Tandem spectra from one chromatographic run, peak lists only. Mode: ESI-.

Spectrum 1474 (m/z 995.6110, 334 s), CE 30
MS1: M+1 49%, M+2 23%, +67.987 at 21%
strong (>30%): 279.233
medium (5-30%): 476.278

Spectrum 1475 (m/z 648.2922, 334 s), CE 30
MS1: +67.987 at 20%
strong (>30%): 128.960 279.233
medium (5-30%): 57.053 59.028 216.969 438.344 504.311

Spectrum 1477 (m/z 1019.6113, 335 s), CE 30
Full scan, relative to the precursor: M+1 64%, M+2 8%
strong (>30%): 303.233 500.278
medium (5-30%): 70.085 85.874 100.034 128.166 167.147 219.973 274.095 279.232 394.933

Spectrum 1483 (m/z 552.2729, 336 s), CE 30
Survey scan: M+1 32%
strong (>30%): 267.233 283.242 327.232 492.312
medium (5-30%): 140.012 196.157 255.279 413.063 430.038

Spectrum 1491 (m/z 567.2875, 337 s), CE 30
strong (>30%): 78.959 280.236 357.089 567.286
medium (5-30%): 96.969 279.233 281.239 282.242 506.314 507.320
weak (<5%): 61.988 297.027 303.234

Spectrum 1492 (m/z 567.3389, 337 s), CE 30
strong (>30%): 78.959 357.089
medium (5-30%): 96.969 279.232 280.237 281.238 282.242 507.318
weak (<5%): 303.232

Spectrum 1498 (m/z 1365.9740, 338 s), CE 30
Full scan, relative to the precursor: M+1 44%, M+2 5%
strong (>30%): 53.034 242.097 349.259 991.054 1278.588

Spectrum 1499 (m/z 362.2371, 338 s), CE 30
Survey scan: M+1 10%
strong (>30%): 362.237
weak (<5%): 79.957 241.926 242.084 254.712

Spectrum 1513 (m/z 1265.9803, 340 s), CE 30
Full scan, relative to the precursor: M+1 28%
strong (>30%): 199.170 494.659 534.082 715.889 848.177

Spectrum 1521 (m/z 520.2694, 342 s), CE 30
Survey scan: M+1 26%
strong (>30%): 61.988
medium (5-30%): 176.856 187.053 210.143 219.119 351.079
weak (<5%): 50.053

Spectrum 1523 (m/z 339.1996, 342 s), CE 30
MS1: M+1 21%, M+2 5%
strong (>30%): 339.200
medium (5-30%): 183.012
weak (<5%): 84.802

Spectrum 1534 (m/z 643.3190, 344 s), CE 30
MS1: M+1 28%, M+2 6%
strong (>30%): 78.959 96.969 357.089
medium (5-30%): 124.007 406.369 643.318

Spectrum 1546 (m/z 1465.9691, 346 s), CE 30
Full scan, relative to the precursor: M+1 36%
strong (>30%): 56.924 140.942 157.809 255.842 773.810 1043.186 1446.155

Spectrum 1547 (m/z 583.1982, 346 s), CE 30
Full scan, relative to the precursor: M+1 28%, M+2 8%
strong (>30%): 78.959 115.921 152.996 196.896 583.196
medium (5-30%): 52.040 54.070 61.988 116.929 161.970 171.059 196.973 233.815 236.927 255.232 323.290 384.258 421.101

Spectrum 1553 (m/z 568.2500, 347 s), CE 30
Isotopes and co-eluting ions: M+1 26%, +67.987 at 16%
strong (>30%): 255.233 483.275
medium (5-30%): 78.959 152.996 256.237
weak (<5%): 176.041 226.778 228.087

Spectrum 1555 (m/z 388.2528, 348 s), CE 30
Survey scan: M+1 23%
strong (>30%): 388.253
weak (<5%): 69.984 79.957 119.033 194.992 247.176 315.366 365.018

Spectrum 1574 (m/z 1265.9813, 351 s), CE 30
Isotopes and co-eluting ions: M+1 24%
strong (>30%): 152.977 167.810 256.915 639.563 813.504

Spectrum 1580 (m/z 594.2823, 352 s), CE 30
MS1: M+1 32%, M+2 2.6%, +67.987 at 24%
strong (>30%): 78.959 329.249 526.294
medium (5-30%): 96.970 214.049 281.249 285.260 358.092 529.998 560.959
weak (<5%): 61.988 62.916

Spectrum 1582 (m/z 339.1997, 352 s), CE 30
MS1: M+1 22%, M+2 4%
strong (>30%): 339.200
medium (5-30%): 183.012
weak (<5%): 184.020 216.011

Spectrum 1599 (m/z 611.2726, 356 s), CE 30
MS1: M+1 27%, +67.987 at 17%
strong (>30%): 61.988 329.249
medium (5-30%): 55.919 165.068 285.258 460.265

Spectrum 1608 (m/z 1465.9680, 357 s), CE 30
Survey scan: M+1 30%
strong (>30%): 119.071 133.913 162.818 168.842 177.115 335.741 338.125 1071.475

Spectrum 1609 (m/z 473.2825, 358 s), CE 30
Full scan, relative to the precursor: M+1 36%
strong (>30%): 473.283
weak (<5%): 88.078 152.911 371.310

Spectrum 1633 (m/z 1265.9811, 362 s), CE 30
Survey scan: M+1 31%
strong (>30%): 71.898 126.877 305.844 381.134 389.237 421.269 434.137

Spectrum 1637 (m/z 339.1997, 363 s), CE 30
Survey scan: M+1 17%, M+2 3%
strong (>30%): 339.200
medium (5-30%): 183.012
weak (<5%): 51.001 226.938

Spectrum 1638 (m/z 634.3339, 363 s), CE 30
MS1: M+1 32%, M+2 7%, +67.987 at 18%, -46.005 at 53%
strong (>30%): 112.986
medium (5-30%): 61.988
weak (<5%): 97.125 307.023 371.687 377.104 415.864 549.051

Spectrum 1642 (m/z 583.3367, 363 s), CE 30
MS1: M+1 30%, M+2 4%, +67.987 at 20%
strong (>30%): 61.988

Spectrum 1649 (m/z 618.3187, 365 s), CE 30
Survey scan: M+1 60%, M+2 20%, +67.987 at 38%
strong (>30%): 96.970
medium (5-30%): 78.959 96.960 331.267 332.268 333.271
weak (<5%): 558.342

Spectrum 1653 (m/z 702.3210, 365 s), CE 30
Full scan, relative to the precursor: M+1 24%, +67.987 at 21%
strong (>30%): 112.986
medium (5-30%): 96.970
weak (<5%): 196.147 432.731

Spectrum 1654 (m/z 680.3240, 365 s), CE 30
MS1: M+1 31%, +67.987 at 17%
strong (>30%): 115.921 158.976
medium (5-30%): 130.984

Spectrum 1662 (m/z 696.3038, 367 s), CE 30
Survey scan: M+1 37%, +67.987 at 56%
strong (>30%): 146.961 174.956
medium (5-30%): 138.070 495.847

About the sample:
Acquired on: Thermo Q Exactive Orbitrap
Study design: Heart lipidomics of wild type and CHCHD10 S55L heterozygous knock-in mice fed a control or high fat diet from in utero until 75 days. The study tests how high fat diet alters the heart lipid profile in mutant versus wild type mice.
Method: negative mode
Run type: pooled QC
Sample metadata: chromatography: Reversed phase; Imtakt Cadenza CD-C18 (150 x 2.1mm, 3um); treatment: High Fat Diet; genotype: WT
Data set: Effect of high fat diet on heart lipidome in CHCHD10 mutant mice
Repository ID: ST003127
